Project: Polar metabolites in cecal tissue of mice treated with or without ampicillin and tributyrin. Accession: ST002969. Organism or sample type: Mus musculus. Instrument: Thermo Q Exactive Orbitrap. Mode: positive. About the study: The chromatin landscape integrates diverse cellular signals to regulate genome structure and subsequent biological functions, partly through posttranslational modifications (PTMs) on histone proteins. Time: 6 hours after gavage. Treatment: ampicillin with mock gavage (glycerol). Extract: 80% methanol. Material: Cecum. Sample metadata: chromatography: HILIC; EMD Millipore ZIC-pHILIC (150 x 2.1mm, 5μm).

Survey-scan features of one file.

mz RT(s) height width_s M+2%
246.156 875 1.7e5 15 -
248.113 875 1.3e5 21 -
244.166 875 1.2e5 17 -
365.105 875 1.1e5 13 -
148.060 875 1.0e5 29 -
163.071 875 9.9e4 13 -
240.098 875 6.1e4 10 -
143.081 875 5.8e4 48 -
173.117 875 4.5e4 19 -
153.033 875 4.5e4 21 -
511.153 875 5.2e4 13 -
227.114 877 4.6e5 15 -
104.107 877 4.2e5 10 -
238.045 877 3.2e5 19 -
149.082 877 2.2e5 33 -
150.076 877 1.9e5 15 -
320.091 877 1.7e5 11 -
244.191 877 1.3e5 65 -
214.099 877 1.1e5 34 -
204.134 877 9.5e4 11 -
291.097 877 8.9e4 11 -
97.028 877 6.3e4 11 -
230.096 877 5.0e4 11 -
206.102 877 4.9e4 15 -
457.169 877 6.6e4 13 -
254.019 879 1.7e5 15 -
198.089 879 1.1e5 19 -
200.068 879 6.6e4 15 -
255.134 879 6.0e4 15 -
323.145 879 5.4e4 11 -
686.098 879 2.8e5 17 16
768.090 879 1.0e5 17 14
702.072 879 9.5e4 17 16
261.144 881 6.1e5 15 -
70.065 881 4.1e5 9 -
241.063 881 2.3e5 13 -
178.071 881 8.2e4 15 -
171.149 881 7.9e4 54 -
280.139 881 7.7e4 17 -
196.081 881 5.9e4 27 -
542.068 881 6.0e5 15 5
689.116 881 1.7e5 15 -
668.109 881 1.4e5 11 -
439.105 881 1.3e5 13 -
692.128 881 7.7e4 15 9
672.102 881 5.7e4 13 -
453.101 881 4.5e4 15 -
144.618 883 6.0e5 19 -
198.052 883 4.7e5 15 -
277.103 883 3.9e5 19 -
83.060 883 3.4e5 677 -
345.560 883 1.9e5 17 -
164.092 883 1.6e5 17 -
246.145 883 1.3e5 13 -
240.142 883 1.1e5 52 -
320.037 883 1.1e5 15 -
427.151 883 8.9e4 13 -
158.081 883 8.7e4 50 -
137.046 883 8.3e4 56 -
338.341 883 8.1e4 44 -
200.103 883 7.9e4 17 -
428.036 883 6.4e4 11 -
122.084 883 6.4e4 29 -
154.086 883 5.4e4 13 -
160.097 883 5.3e4 46 -
173.021 883 5.3e4 11 -
131.162 883 5.0e4 15 -
109.054 883 4.6e4 17 -
215.094 883 4.6e4 29 -
524.058 883 1.7e5 15 -
444.083 883 1.7e5 11 -
259.093 884 1.8e5 19 -
72.979 884 1.6e5 11 -
63.048 884 1.6e5 15 -
158.092 884 1.4e5 19 -
194.058 884 1.1e5 15 -
92.046 884 1.0e5 17 -
97.028 884 1.0e5 9 -
371.229 884 9.9e4 11 -
288.228 884 9.0e4 17 -
101.115 884 8.2e4 54 -
431.119 884 8.2e4 13 -
387.190 884 8.0e4 15 -
218.150 884 7.4e4 17 -
97.076 884 6.6e4 50 -
126.077 884 5.3e4 31 -
230.175 884 5.1e4 23 -
151.061 884 5.0e4 36 -
131.081 884 5.0e4 25 -
76.076 884 4.9e4 42 -
284.080 884 4.9e4 13 -
87.063 884 4.7e4 33 -
391.159 884 4.6e4 7 -
571.112 885 1.2e5 13 -
510.087 885 9.7e4 11 -
541.148 885 6.0e4 15 -
778.182 885 5.1e4 11 -
70.065 886 5.4e5 6 -
130.097 886 3.0e5 17 -
373.070 886 9.1e4 11 -
